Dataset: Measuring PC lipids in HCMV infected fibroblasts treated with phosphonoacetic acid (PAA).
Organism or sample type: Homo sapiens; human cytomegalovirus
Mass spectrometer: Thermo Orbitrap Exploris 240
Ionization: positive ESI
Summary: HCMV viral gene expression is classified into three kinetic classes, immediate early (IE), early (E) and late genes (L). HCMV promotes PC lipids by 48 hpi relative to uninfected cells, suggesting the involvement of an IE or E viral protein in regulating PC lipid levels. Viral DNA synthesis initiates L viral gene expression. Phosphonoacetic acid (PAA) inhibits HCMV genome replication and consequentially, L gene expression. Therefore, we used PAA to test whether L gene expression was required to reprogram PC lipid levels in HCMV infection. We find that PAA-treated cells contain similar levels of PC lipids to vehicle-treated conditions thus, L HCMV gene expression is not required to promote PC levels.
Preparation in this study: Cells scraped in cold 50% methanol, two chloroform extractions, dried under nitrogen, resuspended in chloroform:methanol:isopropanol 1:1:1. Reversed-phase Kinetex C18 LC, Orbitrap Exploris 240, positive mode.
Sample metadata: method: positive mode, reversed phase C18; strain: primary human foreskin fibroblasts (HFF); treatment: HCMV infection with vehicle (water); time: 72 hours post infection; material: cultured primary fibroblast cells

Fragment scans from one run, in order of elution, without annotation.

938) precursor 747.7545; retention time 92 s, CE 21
138.8384	862
150.1615	742
185.9962	888
322.8791	999
345.7147	792

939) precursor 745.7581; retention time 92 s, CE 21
107.0695	859
418.3639	999
509.0624	953
590.3683	883

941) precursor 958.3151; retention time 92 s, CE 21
203.0853	878
254.8235	163
256.8220	182
372.7376	187
430.6962	254
432.6928	384
434.6909	224
488.6531	187
490.6526	216
548.6108	445
550.6100	260
664.5260	212
666.5226	206
780.4448	316
782.4407	989
784.4364	785
955.7614	157
958.3175	999

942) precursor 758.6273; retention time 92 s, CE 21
149.0449	256
203.0852	501
221.0843	284
225.0435	194
239.0948	213
281.0507	456
299.0619	999
300.0620	165
341.0183	154
355.0695	307
359.0281	396
415.0369	330
429.0883	410
430.0868	144
503.1093	443
504.1067	192
544.6172	116
546.6130	149

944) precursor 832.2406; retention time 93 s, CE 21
115.0895	50
157.1871	45
221.0844	65
224.0848	51
239.0938	61
255.0746	56
281.0518	69
299.0616	174
346.9471	48
355.0695	417
383.4037	52
396.9529	47
415.0364	121
551.7884	52
699.1024	46
832.2396	999

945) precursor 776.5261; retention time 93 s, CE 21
82.9450	460
179.8429	336
242.2830	338
254.8236	788
316.6740	325
323.0594	430
338.8491	369
370.7397	425
372.7387	425
428.6996	804
434.6902	912
486.6564	501
544.6162	449
552.6055	531
636.4306	359
668.5201	999
670.5179	723
724.4829	720

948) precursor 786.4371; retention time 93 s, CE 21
82.9450	70
184.0736	79
198.8624	59
203.0853	325
254.8246	74
256.8207	130
258.8182	174
294.0785	57
374.7361	73
376.7315	82
432.6922	176
434.6913	246
436.6870	78
490.6502	78
550.6074	114
668.5236	81
680.5034	59
786.4358	999

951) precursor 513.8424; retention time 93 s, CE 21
55.6358	881
57.9551	864
98.9024	999
285.6478	954
307.1760	826

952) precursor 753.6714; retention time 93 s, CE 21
80.9480	390
97.9844	166
115.9633	126
143.8934	159
203.0854	999
205.1236	145
309.8692	145
338.0429	164
393.9833	144
549.3757	141

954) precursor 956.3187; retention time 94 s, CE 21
203.0850	899
238.8581	142
254.8233	166
256.8206	251
314.7808	156
430.6966	418
432.6931	332
488.6557	372
546.6142	177
548.6097	287
606.5692	234
664.5295	255
666.5257	255
691.0180	134
724.4857	196
780.4427	939
782.4429	999
956.3170	872

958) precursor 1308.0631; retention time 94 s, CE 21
193.0648	29
193.1155	32
548.6100	57
606.5672	44
662.5317	32
664.5255	99
666.5244	102
668.5226	49
747.4883	27
778.4432	94
780.4438	226
782.4418	481
784.4380	287
786.4351	84
958.3130	37
1077.8346	31
1141.4739	32
1308.0623	999

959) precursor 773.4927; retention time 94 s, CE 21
108.9581	159
146.9970	154
203.0850	858
254.8235	333
256.8215	188
357.3170	151
370.7407	193
430.6968	292
488.6556	182
542.0990	143
604.5724	166
666.5247	200
668.5197	146
720.4896	999

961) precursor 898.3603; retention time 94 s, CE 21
202.0654	188
289.8223	109
430.6964	150
432.6931	164
488.6554	129
497.2776	118
546.6148	223
548.6094	194
639.8117	120
780.4471	582
782.4448	999

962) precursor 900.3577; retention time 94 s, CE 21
203.0860	999
347.3730	166
372.7419	231
432.6951	183
536.6989	158
548.6106	249
550.6028	249
782.4391	638
784.4382	989

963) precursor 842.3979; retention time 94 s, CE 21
111.8565	142
138.9070	149
173.7987	164
254.8235	149
256.8210	248
311.1440	136
315.7322	127
486.7059	163
550.6078	249
695.9737	146
782.4428	607
784.4410	999

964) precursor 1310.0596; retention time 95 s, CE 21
203.0855	221
257.1572	39
361.0318	46
548.6078	78
606.5692	66
664.5294	102
666.5263	119
668.5227	80
709.0117	59
780.4473	218
782.4404	491
784.4387	566
786.4371	197
960.3154	81
1307.4950	44
1310.0627	999

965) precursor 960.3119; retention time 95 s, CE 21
316.9287	226
374.7349	349
434.6887	408
550.6069	282
721.0057	246
782.4431	620
784.4393	957
786.4360	711
828.1266	263
943.5741	355
960.3063	999

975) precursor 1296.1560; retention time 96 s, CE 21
191.9983	227
192.7930	229
624.8226	250
654.0153	236
739.0356	210
780.4457	999
782.4421	858
784.4393	310
786.4266	253
856.6684	213
1136.1879	287
1188.1454	424
1190.1488	880

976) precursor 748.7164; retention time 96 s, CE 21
315.3054	951
408.2366	764
648.0814	999
732.6265	849

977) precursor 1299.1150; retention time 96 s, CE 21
167.1540	242
190.0456	286
242.7606	333
434.7368	306
448.8340	317
499.9445	284
666.5223	327
682.8566	270
776.4526	337
778.4470	666
780.4484	437
782.4365	647
784.4394	581
786.4370	475
1192.1489	913
1194.1400	999
1248.1130	450

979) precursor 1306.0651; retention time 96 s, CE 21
205.9590	26
207.9098	25
283.2133	28
546.6136	36
548.6101	42
662.5303	53
664.5258	77
666.5245	41
778.4528	146
780.4441	353
782.4413	361
784.4369	111
786.4393	39
954.3203	42
956.3174	45
1190.1620	24
1279.0902	28
1306.0646	999

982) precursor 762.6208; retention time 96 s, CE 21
80.9478	294
226.2286	214
310.6904	216
311.0844	306
313.0974	215
318.2281	236
325.3208	224
393.7348	244
407.3465	215
418.0367	286
432.6945	299
520.6664	227
546.6151	304
548.6133	999
550.6069	391
604.5718	271

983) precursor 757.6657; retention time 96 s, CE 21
149.0452	188
171.9108	104
195.1568	105
203.0861	237
221.0846	241
225.0432	139
239.0946	189
263.9972	96
281.0506	487
299.0615	999
322.1483	102
341.0185	194
355.0706	331
359.0295	269
415.0357	329
429.0889	475
490.6525	114
503.1069	327

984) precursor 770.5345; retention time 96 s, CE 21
84.9153	133
121.8651	135
176.8057	130
254.8239	250
329.9034	143
373.3724	136
389.4168	149
428.6979	141
430.6957	439
488.6523	193
490.6502	175
546.6147	392
548.6133	178
560.7219	144
568.4761	145
606.5714	180
662.5299	357
664.5275	999

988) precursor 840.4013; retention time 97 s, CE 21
146.1569	104
247.8647	100
256.8207	139
258.8168	107
430.6981	97
460.9935	93
488.6565	140
490.6510	195
491.2432	101
537.7826	106
548.6098	153
550.6057	127
560.8706	105
780.4456	419
782.4411	999
798.7542	93

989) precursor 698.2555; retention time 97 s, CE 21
80.9479	255
144.1041	226
159.1870	165
221.0845	603
295.1038	422
369.1230	216
387.7903	194
390.2014	180
450.1699	212
698.2538	999

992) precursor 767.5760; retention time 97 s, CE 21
121.0551	151
122.0390	145
203.0850	999
254.8246	184
256.8213	353
372.7371	141
406.9047	160
490.6533	283
561.0946	150
604.5705	279
606.5673	772
608.5670	754
730.8563	191

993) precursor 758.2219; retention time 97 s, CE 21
118.9881	32
149.0450	89
167.0556	41
221.0842	86
225.0431	51
239.0948	57
281.0506	180
299.0616	370
341.0175	74
344.9752	31
355.0694	183
359.0291	186
415.0373	141
429.0901	173
503.1082	150
544.6183	40
546.6135	56
758.2214	999

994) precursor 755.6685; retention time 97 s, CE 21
80.9480	158
203.0856	999
276.9475	134
294.8589	135
488.6576	146
518.0598	159
670.2429	150

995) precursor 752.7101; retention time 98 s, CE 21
80.9479	788
82.9452	248
104.0770	181
136.1103	193
203.0852	999
479.4822	188
622.7812	250

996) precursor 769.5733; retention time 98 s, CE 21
120.8468	183
254.8243	252
269.8947	226
434.6923	263
490.6515	315
492.6505	383
504.4529	215
606.5687	404
608.5673	999
610.5635	546
664.5264	293

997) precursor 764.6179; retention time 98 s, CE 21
90.0782	282
134.8968	321
143.1487	380
311.6793	276
550.6066	999
552.6032	470
606.5696	406
685.8269	324

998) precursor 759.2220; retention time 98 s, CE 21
149.0447	108
203.0851	214
239.0951	71
281.0513	124
299.0626	173
300.0610	62
341.0181	59
342.0184	58
355.0708	83
359.0284	93
360.0291	120
415.0374	70
416.0374	56
429.0884	124
503.1093	57
504.1078	107
546.6121	69
759.2220	999

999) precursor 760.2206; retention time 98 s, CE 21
149.0452	68
167.0554	67
184.0737	92
202.8527	41
281.0517	76
293.8323	41
299.0615	123
300.0637	43
301.0601	69
341.0179	71
355.0701	67
356.0703	56
357.0692	43
431.0868	52
505.1080	65
546.6118	97
548.6124	79
760.2205	999

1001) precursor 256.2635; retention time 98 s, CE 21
65.9310	8
80.9478	196
82.9448	78
102.0917	9
111.1247	9
113.8756	8
138.9064	34
140.9034	38
174.8143	9
183.9735	8
194.0091	85
196.8651	11
198.8619	63
203.0853	65
241.9575	9
256.2634	999

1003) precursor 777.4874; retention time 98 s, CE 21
93.9495	93
198.8631	94
202.0655	185
206.8798	95
254.8238	256
256.8212	378
372.7379	280
374.7362	259
428.7004	119
430.6938	208
432.6930	240
484.3223	96
488.6541	225
490.6528	354
546.6103	104
624.8322	97
722.4855	329
724.4830	999

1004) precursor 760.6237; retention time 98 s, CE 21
149.0449	481
184.0737	567
221.0845	277
281.0513	589
282.0508	309
299.0618	999
300.0624	697
301.0593	774
355.0703	354
357.0670	350
361.0261	498
417.0357	353
429.0889	322
430.0903	391
431.0891	423
505.1076	392
546.6143	635
548.6110	598

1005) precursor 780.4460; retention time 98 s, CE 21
196.8651	48
198.8628	60
254.8236	153
256.8209	159
258.8180	63
314.7794	90
370.7414	70
372.7383	149
428.6989	64
430.6966	252
432.6929	106
488.6548	144
490.6526	135
546.6149	98
548.6101	109
606.5674	48
664.5263	60
780.4454	999

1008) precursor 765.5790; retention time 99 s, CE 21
81.9026	152
97.1039	155
254.8243	182
284.2406	141
342.8804	155
488.6549	304
604.5740	508
606.5672	999
721.7572	153
731.9858	186

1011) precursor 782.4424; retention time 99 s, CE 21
198.8621	50
203.0852	170
254.8237	92
256.8202	136
258.8182	45
314.7788	62
372.7371	123
374.7351	76
428.6987	43
430.6975	140
432.6941	171
434.6900	57
488.6541	83
490.6526	129
548.6103	88
550.6050	56
666.5231	39
782.4420	999

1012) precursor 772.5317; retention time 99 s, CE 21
80.9478	145
86.0781	126
209.7763	136
211.7512	154
239.0951	137
295.1029	176
430.6971	420
432.6944	290
490.6523	236
546.6168	175
548.6099	224
550.6061	169
569.6843	155
608.5668	184
664.5295	660
666.5267	999

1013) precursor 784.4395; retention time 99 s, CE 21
198.8623	41
202.0655	48
254.8235	79
256.8208	160
258.8181	89
314.7787	76
316.7770	45
372.7382	95
374.7347	104
430.6962	65
432.6930	181
434.6919	118
490.6519	72
548.6078	51
550.6064	79
666.5255	55
668.5210	49
784.4391	999

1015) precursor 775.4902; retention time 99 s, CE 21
196.8646	120
252.7694	105
253.8705	95
254.8239	171
256.8212	283
313.6687	111
372.7379	240
391.3579	94
430.6992	129
432.6906	120
486.6598	96
488.6559	244
490.6520	192
548.6069	112
614.5561	124
640.0914	104
720.4866	207
722.4858	999

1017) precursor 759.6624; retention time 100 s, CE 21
149.0449	478
203.0855	898
221.0845	429
281.0514	508
299.0627	999
300.0622	551
355.0704	302
356.0702	282
359.0284	396
360.0306	372
415.0371	339
416.0378	397
417.0334	199
429.0890	250
430.0896	324
503.1089	332
504.1075	380
505.1055	306

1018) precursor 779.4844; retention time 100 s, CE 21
203.0853	746
254.8241	285
256.8207	286
258.8174	154
316.1299	130
371.0633	198
372.7379	141
374.7359	257
379.7599	120
430.6968	260
490.6513	357
514.4442	147
548.6106	170
557.9488	137
627.2706	144
724.4824	430
726.4781	999
771.4489	127

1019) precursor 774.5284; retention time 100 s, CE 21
171.0021	184
202.0655	291
235.0864	177
277.9767	182
372.7386	297
434.6899	264
440.4814	187
490.6515	331
548.6091	359
550.6067	275
664.5264	360
666.5234	865
668.5226	999
722.4854	407

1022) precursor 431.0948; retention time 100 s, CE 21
80.9478	89
98.9840	22
181.0649	33
196.8650	41
198.8624	26
254.8240	28
256.8206	33
273.0915	35
274.0988	227
297.0830	11
314.7791	14
331.0909	11
354.6627	12
369.1633	14
372.7377	12
431.0944	999

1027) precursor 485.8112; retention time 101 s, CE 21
84.8735	149
103.9811	195
117.9739	176
203.0853	999
282.2435	160
298.9912	170
452.9821	166
473.4447	166

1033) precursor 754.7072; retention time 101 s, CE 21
80.9479	447
105.8970	200
165.0217	209
203.0852	999
391.2890	201
458.3471	223

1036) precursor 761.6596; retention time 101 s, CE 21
299.0618	999
301.0583	813
303.8620	563
373.2422	497
394.9865	536
429.0900	603

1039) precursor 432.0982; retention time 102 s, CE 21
57.9167	30
80.9479	139
82.9450	52
105.0592	28
162.8259	35
198.8623	82
256.8211	65
258.8175	48
268.1925	30
274.0984	71
275.1016	180
432.0980	999

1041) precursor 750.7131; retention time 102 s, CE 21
80.9478	999
86.0968	529
97.8625	559
99.9354	570
116.9643	546
178.0270	501
264.7211	623

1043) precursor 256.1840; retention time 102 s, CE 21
51.0705	19
52.9789	18
80.9478	378
82.9448	132
138.9063	85
140.9035	68
157.0795	19
187.0813	20
194.0091	153
196.8652	27
198.8624	146
239.1069	25
256.1842	999

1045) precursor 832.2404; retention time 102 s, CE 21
178.1706	49
221.0842	84
239.0944	74
281.0520	85
285.0104	50
299.0615	130
355.0703	465
359.0274	65
415.0354	74
832.2398	999

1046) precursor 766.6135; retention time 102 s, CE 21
82.0854	528
85.9842	457
105.9884	501
273.3391	591
454.7893	579
550.6100	699
552.6030	738
608.5669	738
660.5315	999

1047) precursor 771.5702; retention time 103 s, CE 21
83.0420	452
138.9227	444
167.8598	543
203.0853	778
208.7810	425
221.0847	589
239.0948	430
369.2751	455
432.6928	520
608.5648	845
610.5624	999
718.4921	933

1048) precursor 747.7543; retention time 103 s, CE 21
81.1321	918
118.0630	959
125.1796	960
135.3169	900
142.1062	939
192.7227	929
648.4735	999

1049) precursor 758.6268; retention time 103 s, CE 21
149.0448	184
167.0554	111
221.0844	265
225.0436	142
239.0951	172
281.0515	478
299.0616	999
300.0620	102
341.0172	333
355.0695	327
356.0688	112
359.0281	477
415.0370	455
416.0378	150
429.0904	372
503.1069	263
504.1062	188
546.6149	136

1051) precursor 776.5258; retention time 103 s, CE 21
156.9345	395
241.2195	452
254.8232	849
358.9745	464
382.0867	433
393.1423	462
409.1749	402
428.7004	999
544.6142	523
550.6086	476
660.5255	481
668.5219	882
670.5201	843
724.4792	451

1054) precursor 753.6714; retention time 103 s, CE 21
80.9479	999
102.0488	520
339.7112	568
384.7887	586
